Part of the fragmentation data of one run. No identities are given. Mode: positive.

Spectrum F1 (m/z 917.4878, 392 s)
{"mass": [917.3583, 917.4883], "ab": [23, 999]}

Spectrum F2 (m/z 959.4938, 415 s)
{"mass": [169.0503, 959.4990], "ab": [20, 999]}

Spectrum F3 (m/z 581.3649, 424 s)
{"mass": [462.1547, 581.3663], "ab": [54, 999]}

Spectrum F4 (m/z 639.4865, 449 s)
{"mass": [321.2112, 322.2124, 339.2213, 340.2251, 357.2318, 358.2340, 359.2359, 375.2417, 376.2440, 639.4869], "ab": [206, 36, 809, 199, 999, 186, 33, 355, 93, 273]}

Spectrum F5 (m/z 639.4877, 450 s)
{"mass": [319.2339, 321.2092, 322.2137, 339.2205, 340.2238, 345.2349, 357.2314, 358.2318, 375.2421, 376.2506, 639.4821], "ab": [34, 169, 68, 892, 244, 56, 999, 115, 383, 63, 136]}

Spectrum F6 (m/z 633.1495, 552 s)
{"mass": [223.0651, 224.0659, 283.0495, 287.0117, 299.0591, 300.0602, 301.0608, 302.0644, 355.0707, 356.0705, 357.0659, 358.0709, 373.1065, 633.1487], "ab": [21, 19, 16, 19, 21, 20, 26, 14, 31, 26, 52, 18, 19, 999]}

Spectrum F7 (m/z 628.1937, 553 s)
{"mass": [223.0643, 224.0658, 225.0422, 281.0484, 282.0547, 285.0108, 299.0621, 341.0162, 355.0709, 356.0678, 357.0713, 359.0294, 360.0339, 429.0860], "ab": [576, 154, 267, 180, 125, 475, 385, 162, 999, 354, 178, 238, 130, 102]}

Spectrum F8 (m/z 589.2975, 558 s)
{"mass": [123.0429, 195.1006, 197.0796, 301.1564, 302.1567, 309.3238, 310.3112, 311.3098, 343.1713, 347.1807, 587.4626, 587.5582], "ab": [98, 74, 99, 999, 208, 65, 243, 63, 60, 55, 67, 160]}

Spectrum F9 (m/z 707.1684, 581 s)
{"mass": [123.0427, 223.0659, 301.0622, 355.0701, 356.0690, 357.0645, 358.0683, 361.0237, 371.1016, 373.0998, 429.0948, 707.1685], "ab": [26, 15, 28, 32, 31, 44, 21, 20, 19, 20, 19, 999]}

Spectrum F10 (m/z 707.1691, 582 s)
{"mass": [184.8940, 223.0630, 224.0669, 225.0542, 266.9994, 299.0641, 300.0670, 301.0562, 355.0676, 356.0678, 357.0709, 361.0267, 431.0865, 707.1708], "ab": [30, 41, 39, 22, 24, 37, 20, 23, 34, 34, 45, 20, 20, 999]}

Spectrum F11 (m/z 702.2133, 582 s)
{"mass": [223.0628, 224.0640, 281.0486, 285.0120, 286.0145, 299.0619, 341.0171, 355.0699, 356.0698, 357.0620, 359.0280, 360.0276, 371.0991, 429.0839], "ab": [652, 153, 201, 216, 148, 432, 245, 999, 406, 210, 374, 216, 316, 162]}

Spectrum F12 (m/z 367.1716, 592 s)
{"mass": [184.8911, 237.1093, 284.2930, 285.2914], "ab": [479, 511, 999, 354]}

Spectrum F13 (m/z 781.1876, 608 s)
{"mass": [223.0644, 281.0537, 299.0643, 300.0633, 301.0555, 341.0183, 343.0132, 355.0703, 356.0696, 357.0707, 361.0262, 371.1019, 373.0960, 781.1871], "ab": [52, 41, 41, 37, 34, 27, 36, 70, 54, 103, 34, 33, 32, 999]}

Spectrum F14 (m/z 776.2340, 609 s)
{"mass": [223.0632, 281.0532, 285.0081, 297.0828, 299.0624, 300.0662, 341.0158, 355.0710, 356.0688, 357.0685, 359.0270, 360.0319, 371.1027, 429.0882], "ab": [412, 270, 277, 159, 405, 159, 228, 999, 380, 244, 280, 227, 333, 227]}

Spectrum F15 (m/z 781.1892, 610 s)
{"mass": [149.0444, 223.0659, 225.0397, 281.0523, 285.0121, 299.0634, 301.0598, 341.0176, 343.0159, 355.0694, 356.0693, 357.0671, 358.0679, 781.1859], "ab": [41, 50, 46, 56, 38, 76, 36, 37, 41, 127, 63, 74, 41, 999]}

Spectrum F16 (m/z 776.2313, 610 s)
{"mass": [149.0424, 223.0655, 281.0478, 285.0108, 299.0601, 341.0193, 355.0697, 356.0723, 357.0643, 359.0305, 371.1017, 373.0962, 429.0872, 430.0830], "ab": [155, 254, 152, 241, 366, 136, 999, 358, 218, 431, 231, 118, 235, 126]}

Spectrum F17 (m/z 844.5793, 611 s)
{"mass": [255.1077, 265.1448, 784.1887, 844.5814], "ab": [55, 53, 48, 999]}

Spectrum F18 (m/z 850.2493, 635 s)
{"mass": [223.0643, 281.0492, 285.0100, 297.0819, 299.0616, 341.0160, 355.0696, 356.0710, 357.0687, 359.0295, 371.1011, 372.1019, 429.0861, 445.1173], "ab": [212, 167, 170, 96, 256, 125, 999, 305, 165, 324, 338, 122, 192, 125]}

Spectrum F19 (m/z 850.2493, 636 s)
{"mass": [223.0627, 281.0549, 297.0853, 299.0613, 341.0169, 355.0699, 356.0688, 357.0704, 359.0282, 360.0273, 371.1006, 372.1063, 429.0883, 430.0885], "ab": [179, 140, 84, 268, 102, 999, 419, 157, 282, 95, 334, 138, 191, 88]}

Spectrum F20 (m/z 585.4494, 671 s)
{"mass": [123.0414, 133.0860, 137.0556, 179.1037, 181.0839, 207.0640, 223.0972, 357.1542, 582.3676, 583.2714, 583.3137, 583.3734, 583.4194, 585.4484], "ab": [68, 40, 70, 39, 81, 45, 45, 49, 85, 58, 40, 69, 39, 999]}

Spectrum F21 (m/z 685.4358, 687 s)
{"mass": [685.4355], "ab": [999]}

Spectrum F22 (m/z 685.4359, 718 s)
{"mass": [123.0405, 132.9942, 158.9645, 179.0708, 184.8895, 209.0790, 216.9226, 237.1109, 277.1404, 294.9352, 325.1829, 339.1417, 683.3593, 685.4371], "ab": [62, 47, 37, 46, 35, 39, 51, 90, 36, 45, 37, 40, 37, 999]}

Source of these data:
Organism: Acinonyx jubatus
Instrument: maXis
Preparation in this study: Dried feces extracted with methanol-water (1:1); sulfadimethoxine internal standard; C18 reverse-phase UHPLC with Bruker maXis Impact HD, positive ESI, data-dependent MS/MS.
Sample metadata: health: healthy; method: C18 positive ESI maXis; material: feces
Project: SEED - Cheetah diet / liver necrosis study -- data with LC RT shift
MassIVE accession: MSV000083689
